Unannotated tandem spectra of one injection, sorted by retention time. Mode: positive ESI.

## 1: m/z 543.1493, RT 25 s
84.0814/2, 86.0970/1, 110.0716/2, 129.1031/2
130.0871/2, 147.1131/2, 185.0436/3, 201.0375/3
203.0523/8, 273.0584/2, 275.0741/10, 278.0515/1
291.0690/2, 305.0852/2, 345.0807/2, 363.0905/47
381.1018/30, 437.9515/2, 543.1530/100

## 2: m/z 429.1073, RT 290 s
86.0971/18, 157.1339/3, 185.1284/3, 199.1807/2
202.0847/5, 224.0660/100, 227.1762/2, 245.1856/3
347.1345/47, 429.1043/6

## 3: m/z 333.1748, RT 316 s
95.0861/2, 107.0858/3, 109.1015/2, 119.0860/2
121.1014/3, 131.0857/6, 138.0525/3, 145.1015/3
157.1021/2, 171.1168/2, 183.1173/1, 195.1170/3
199.1480/3, 209.1327/3, 211.1481/2, 218.1153/8
236.1259/70, 236.1508/2, 241.1950/2, 251.1798/10
259.2051/2, 269.1906/6, 287.2002/3, 297.1859/6
309.9142/2, 315.1959/11, 333.1781/100

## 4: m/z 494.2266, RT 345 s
146.0587/3, 147.0662/5, 184.0737/3, 189.8735/1
190.0490/2, 201.0162/1, 202.0841/70, 281.1633/2
288.1053/2, 309.8806/2, 313.1542/4, 325.1520/8
369.1418/10, 494.2263/100

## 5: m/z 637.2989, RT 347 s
79.1114/7, 86.0973/12, 96.9832/6, 120.0530/6
177.8870/6, 180.1016/7, 209.7641/6, 212.0661/26
219.1351/7, 224.0660/73, 226.1197/6, 309.9001/9
329.1229/17, 335.1316/7, 343.1378/14, 344.1471/19
345.1549/60, 347.1362/9, 388.0902/7, 388.1371/29
389.1437/38, 468.2250/36, 470.2363/9, 512.2136/96
513.2161/12, 514.2294/13, 593.3030/8, 637.2980/100

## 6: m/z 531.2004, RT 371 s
91.9246/2, 142.9388/100, 260.1461/3, 305.1702/2
406.1509/2, 411.2507/87, 433.2338/11, 434.2273/4
531.2041/43

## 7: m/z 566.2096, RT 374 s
379.2978/2, 391.1949/2, 397.3106/8, 409.2046/17
415.3210/9, 427.2162/100, 433.3325/10, 445.2265/91
450.2322/3, 463.2343/6, 507.1749/7, 525.1838/52
543.1943/62, 566.2065/3

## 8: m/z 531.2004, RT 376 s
142.9388/100, 411.2482/3, 433.2336/3, 531.2005/24

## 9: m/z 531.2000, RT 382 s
142.9388/100, 411.2507/39, 433.2348/2, 531.2004/82

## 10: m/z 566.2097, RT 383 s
409.2053/11, 427.2159/62, 445.2263/100, 463.2360/7
468.2405/3, 525.1833/56, 543.1940/60, 566.2101/4

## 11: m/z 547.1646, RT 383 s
158.9132/1, 309.8468/1, 354.2486/1, 371.2583/3
372.2625/2, 407.1879/1, 409.2040/6, 427.2157/28
427.2715/2, 445.2268/33, 463.2377/3, 468.2490/2
529.1546/15, 547.1656/100

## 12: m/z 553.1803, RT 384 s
164.9207/100, 455.3130/12, 473.3246/2, 553.1821/14

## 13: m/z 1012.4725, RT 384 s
367.6797/2, 393.2373/3, 411.2509/100, 429.2003/2
429.2611/94, 509.2189/17

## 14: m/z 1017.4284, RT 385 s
86.0144/2, 91.9216/5, 142.9388/27, 327.1581/2
411.2474/16, 513.1915/3, 531.2006/100, 531.2817/4
937.4595/4

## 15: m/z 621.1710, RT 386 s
91.9238/3, 164.9207/100, 183.8442/2, 203.1181/2
280.3251/2, 339.3938/3, 473.2326/2, 553.1821/24
575.1653/14, 621.1738/12

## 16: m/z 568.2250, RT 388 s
393.2100/28, 411.2208/62, 429.2314/46, 447.2420/40
465.2527/5, 491.1777/7, 509.1882/16, 527.1989/100
545.2095/23, 568.2252/2

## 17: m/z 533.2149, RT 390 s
142.9387/100, 413.2664/13, 417.2383/4, 533.2161/22

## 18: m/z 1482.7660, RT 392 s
91.9233/5, 159.1177/3, 187.0139/2, 213.1644/4
227.1810/2, 245.1541/2, 319.2420/2, 337.2530/5
355.2632/100, 373.2740/81, 391.2849/4, 408.3108/14
426.3272/2, 496.0477/2, 506.2750/3, 781.5516/4
1132.8845/3, 1418.8771/2

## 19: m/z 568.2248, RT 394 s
393.2102/28, 411.2211/63, 429.2317/44, 447.2422/39
465.2527/6, 491.1775/7, 509.1886/16, 527.1993/100
545.2097/22, 568.2260/2

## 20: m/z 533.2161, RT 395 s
142.9388/100, 413.2666/13, 417.2381/2, 533.2161/22

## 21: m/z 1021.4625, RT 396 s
91.9236/5, 142.9388/72, 148.9382/2, 278.1119/2
413.2666/15, 515.2025/3, 533.2162/100, 551.2209/3
730.1151/2, 745.0488/3, 941.5073/3

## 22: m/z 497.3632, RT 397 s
91.9236/2, 209.9858/2, 232.9658/2, 237.1606/3
293.2195/2, 321.0880/2, 361.2487/2, 365.2451/5
379.2582/4, 399.2890/2, 451.2450/3, 461.3371/11
479.2846/1, 479.3484/25, 497.3592/100

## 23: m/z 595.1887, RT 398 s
162.1831/3, 411.2199/14, 429.2315/6, 447.2419/6
513.1588/11, 531.1691/29, 549.1808/100, 567.1097/3
567.1924/35, 590.2043/3

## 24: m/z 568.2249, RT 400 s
107.0860/3, 393.2101/34, 409.2057/2, 411.2209/100
429.2317/59, 447.2419/19, 491.1774/13, 509.1885/38
527.1990/54, 545.2097/42, 550.2157/2

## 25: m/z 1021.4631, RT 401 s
80.9514/3, 91.9207/5, 140.9448/4, 142.9388/86
413.2651/18, 533.2167/100, 551.2256/5, 571.6029/3

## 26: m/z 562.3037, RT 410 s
75.0271/17, 92.0540/6, 148.0042/2, 159.1175/3
174.0953/4, 185.1332/2, 187.1494/2, 209.1330/3
213.1633/4, 243.0885/5, 243.1750/4, 253.1966/3
319.2434/6, 337.2537/11, 365.2867/9, 378.1549/7
379.1569/14, 383.2953/7, 411.2904/15, 428.2992/21
429.3004/100, 432.2810/4, 434.9660/2, 446.3097/5
453.2583/3, 464.3229/4, 482.3480/56, 516.2344/15

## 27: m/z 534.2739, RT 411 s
326.2115/4, 344.2221/14, 362.2328/58, 393.2097/4
411.2213/18, 429.2318/28, 447.2422/74, 465.2530/100
483.2631/4, 488.2686/4, 493.2484/3, 511.2576/4

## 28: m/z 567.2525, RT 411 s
90.9773/14, 133.0317/2, 158.9642/5, 217.0228/2
407.2920/4, 425.3033/12, 431.2768/7, 451.2843/10
453.1951/4, 453.2593/100, 469.2888/19, 487.3036/39
521.2473/64

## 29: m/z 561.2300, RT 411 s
108.1169/2, 124.1034/3, 138.0874/2, 243.0879/54
244.0966/3, 249.9135/3, 309.8469/4, 332.0078/3
378.1536/94, 431.2767/40, 443.1982/3, 456.6902/3
487.2356/17, 497.2226/4, 515.1523/4, 515.2299/100
533.2416/19, 543.3311/4, 556.2552/4

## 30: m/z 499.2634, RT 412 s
90.9773/39, 355.2641/2, 417.2376/5, 431.2770/42
435.2485/4, 453.2592/100, 494.2861/2

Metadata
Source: Mus musculus
Instrument: Q Exactive
Sample: treatment: iron-deficient diet; method: C18 reverse phase, positive ESI, Q Exactive; material: feces; time: day 75; extract: methanol-water (4:1); health: healthy
Data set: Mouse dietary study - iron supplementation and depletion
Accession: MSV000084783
